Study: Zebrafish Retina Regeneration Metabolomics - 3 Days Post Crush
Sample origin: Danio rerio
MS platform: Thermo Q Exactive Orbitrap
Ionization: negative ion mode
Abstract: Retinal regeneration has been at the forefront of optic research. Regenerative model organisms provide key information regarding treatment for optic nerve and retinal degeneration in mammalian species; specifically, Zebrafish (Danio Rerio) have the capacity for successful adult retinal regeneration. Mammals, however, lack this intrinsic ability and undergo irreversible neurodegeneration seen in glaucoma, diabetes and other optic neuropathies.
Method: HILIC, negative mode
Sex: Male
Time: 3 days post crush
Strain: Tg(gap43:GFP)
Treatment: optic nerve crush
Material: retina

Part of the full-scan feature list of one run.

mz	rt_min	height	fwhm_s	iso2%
156.998	6.03	1.3e5	23	-
136.862	6.03	1.2e5	16	-
258.026	6.03	1.1e5	17	-
84.008	6.05	4.1e5	15	-
185.012	6.05	4.0e5	15	-
101.023	6.05	3.6e5	7	-
262.130	6.05	2.1e5	7	-
202.108	6.05	2.0e5	4	-
276.037	6.05	1.9e5	10	-
187.008	6.05	1.1e5	16	-
538.190	6.06	1.8e6	3	-
154.062	6.06	1.2e6	4	-
278.076	6.06	5.0e5	5	-
158.118	6.06	4.1e5	5	-
308.087	6.06	3.8e5	5	-
129.091	6.06	2.5e5	41	-
143.107	6.08	1.4e6	35	-
349.125	6.08	1.0e6	7	-
472.179	6.08	4.6e5	4	-
178.062	6.08	3.9e5	3	-
257.984	6.08	1.2e5	14	-
212.065	6.10	2.0e6	8	-
133.013	6.10	1.8e6	4	-
394.151	6.10	4.5e5	3	-
134.072	6.10	3.7e5	6	-
388.101	6.10	3.3e5	8	-
296.998	6.10	2.9e5	4	-
458.213	6.10	2.7e5	4	-
259.069	6.10	2.6e5	5	-
137.035	6.10	2.3e5	6	-
294.004	6.10	1.8e5	3	-
247.001	6.10	1.7e5	6	-
370.090	6.10	1.5e5	6	-
72.008	6.10	1.3e5	4	-
228.039	6.10	1.3e5	7	-
150.067	6.10	1.0e5	20	-
112.051	6.12	2.0e6	6	-
392.202	6.12	1.8e6	4	-
654.342	6.12	6.4e5	4	-
523.272	6.12	3.8e5	4	-
785.412	6.12	3.3e5	4	-
285.006	6.12	3.0e5	6	-
89.036	6.12	2.2e5	4	-
916.482	6.12	1.9e5	4	-
226.050	6.12	1.9e5	7	-
327.143	6.12	1.5e5	4	-
220.094	6.12	1.4e5	5	-
204.051	6.12	1.3e5	6	-
288.052	6.12	1.3e5	7	-
129.055	6.13	5.3e5	28	-
144.077	6.13	3.6e5	5	-
299.088	6.13	3.0e5	7	-
154.027	6.13	2.4e5	4	-
290.089	6.13	2.1e5	4	-
110.035	6.13	1.7e5	5	-
545.254	6.13	1.5e5	5	-
676.324	6.13	1.2e5	5	-
182.057	6.13	1.1e5	6	-
152.082	6.15	1.3e6	5	-
287.995	6.15	5.3e5	15	-
304.028	6.15	3.0e5	4	-
436.166	6.15	3.0e5	7	-
436.158	6.15	2.4e5	5	-
226.083	6.15	1.5e5	5	-
444.138	6.15	1.1e5	4	-
136.107	6.17	2.2e6	39	-
239.077	6.17	7.0e5	5	-
370.039	6.17	6.2e5	4	-
281.052	6.17	5.3e5	5	-
103.039	6.17	5.0e5	12	-
185.012	6.17	4.6e5	23	-
241.092	6.17	4.6e5	4	-
101.023	6.17	3.8e5	7	-
142.998	6.17	3.5e5	26	-
211.039	6.17	3.4e5	5	-
242.076	6.17	3.0e5	3	-
157.061	6.17	1.7e5	3	-
173.093	6.17	1.6e5	5	-
365.118	6.17	1.4e5	3	-
187.024	6.17	1.3e5	12	-
262.990	6.19	1.5e6	4	-
143.107	6.19	1.3e6	6	-
170.043	6.19	1.2e6	14	-
286.061	6.19	1.1e6	5	-
252.066	6.19	8.2e5	3	-
142.019	6.19	7.6e5	28	-
127.000	6.19	7.0e5	5	-
262.006	6.19	5.4e5	4	-
84.008	6.19	5.0e5	7	-
390.153	6.19	4.7e5	3	-
145.013	6.19	4.4e5	5	-
184.028	6.19	4.1e5	13	-
179.056	6.19	3.2e5	4	-
123.901	6.19	3.1e5	21	-
254.034	6.19	2.8e5	4	-
154.947	6.19	2.1e5	4	-
146.965	6.19	1.9e5	4	-
167.001	6.19	1.6e5	4	-
290.946	6.19	1.5e5	4	-
258.026	6.19	1.5e5	4	-
233.924	6.19	1.3e5	4	-
125.899	6.19	1.3e5	23	-
187.109	6.19	1.2e5	5	-
187.008	6.19	1.2e5	14	-
133.013	6.20	1.6e6	6	-
210.094	6.20	5.5e5	6	26
295.067	6.20	4.2e5	8	-
363.141	6.20	3.3e5	4	-
199.070	6.20	1.6e5	9	-
450.174	6.20	1.4e5	4	-
210.084	6.22	1.2e6	4	-
306.077	6.22	7.0e5	6	12
407.169	6.22	4.8e5	5	-
308.020	6.22	2.5e5	5	-
210.081	6.22	2.3e5	5	-
210.098	6.22	1.5e5	4	-
151.051	6.22	1.1e5	5	-
168.077	6.24	1.6e6	6	-
166.098	6.24	1.3e6	6	-
210.083	6.24	9.4e5	5	-
402.116	6.24	9.3e5	6	-
212.093	6.24	9.1e5	6	-
210.093	6.24	8.2e5	4	79
203.104	6.24	6.7e5	5	-
273.085	6.24	4.7e5	5	-
311.014	6.24	4.3e5	5	-
385.053	6.24	3.5e5	7	-
676.246	6.24	2.3e5	4	-
422.182	6.24	2.1e5	4	-
525.170	6.24	1.8e5	5	-
188.056	6.24	1.7e5	4	-
295.105	6.24	1.7e5	5	-
459.141	6.24	1.5e5	6	-
308.066	6.24	1.5e5	5	-
390.116	6.24	1.2e5	5	-
292.092	6.26	1.8e6	7	-
321.119	6.26	4.6e5	7	-
322.103	6.26	3.1e5	7	-
374.095	6.26	2.2e5	7	-
368.078	6.26	1.1e5	5	-
462.032	6.27	6.4e5	7	14
302.056	6.27	3.4e5	8	-
268.048	6.27	1.1e5	6	-
252.047	6.27	1.1e5	12	-
145.014	6.29	1.5e6	20	-
215.115	6.29	2.7e5	4	-
235.046	6.29	1.2e5	8	-
262.006	6.31	3.9e5	8	-
276.037	6.31	2.2e5	19	-
313.932	6.31	2.1e5	14	-
335.952	6.31	1.5e5	14	-
292.081	6.33	1.5e6	12	5
152.986	6.33	8.0e5	4	-
430.158	6.33	6.2e5	5	-
139.051	6.33	3.8e5	6	-
254.016	6.33	3.6e5	19	-
175.024	6.33	3.5e5	6	-
481.169	6.33	1.8e5	5	-
487.132	6.33	1.4e5	9	-
401.077	6.33	1.1e5	8	-
291.078	6.33	1.1e5	15	-
337.079	6.34	1.1e6	4	-
132.867	6.34	2.5e5	9	-
91.029	6.34	2.1e5	37	-
472.179	6.34	1.4e5	9	-
262.990	6.36	1.7e6	10	8
217.003	6.36	1.3e6	23	-
218.067	6.36	1.0e6	4	-
310.903	6.36	8.2e5	8	-
226.997	6.36	6.2e5	18	31
235.954	6.36	4.2e5	15	-
292.892	6.36	3.3e5	8	-
171.027	6.36	3.2e5	18	-
340.968	6.36	3.0e5	8	-
233.924	6.36	2.9e5	14	-
259.130	6.36	2.7e5	5	-
127.050	6.36	2.2e5	4	-
370.870	6.36	2.1e5	7	-
201.124	6.36	2.0e5	4	-
234.922	6.36	2.0e5	14	-
236.953	6.36	2.0e5	14	-
263.990	6.36	1.9e5	10	-
134.864	6.36	1.8e5	9	-
167.001	6.36	1.8e5	12	-
311.902	6.36	1.7e5	7	-
314.928	6.36	1.3e5	8	-
271.941	6.36	1.3e5	10	-
130.956	6.36	1.2e5	15	-
317.977	6.36	1.1e5	9	-
124.006	6.38	2.3e6	10	-
232.925	6.38	2.1e6	14	-
208.934	6.38	1.3e6	17	-
210.932	6.38	5.0e5	17	-
292.947	6.38	2.0e5	14	-
209.934	6.38	1.5e5	16	-
257.975	6.40	4.4e5	14	-
147.946	6.40	1.3e5	39	-
533.137	6.41	2.2e6	5	5
431.142	6.41	1.9e6	9	-
459.046	6.41	1.8e6	6	11
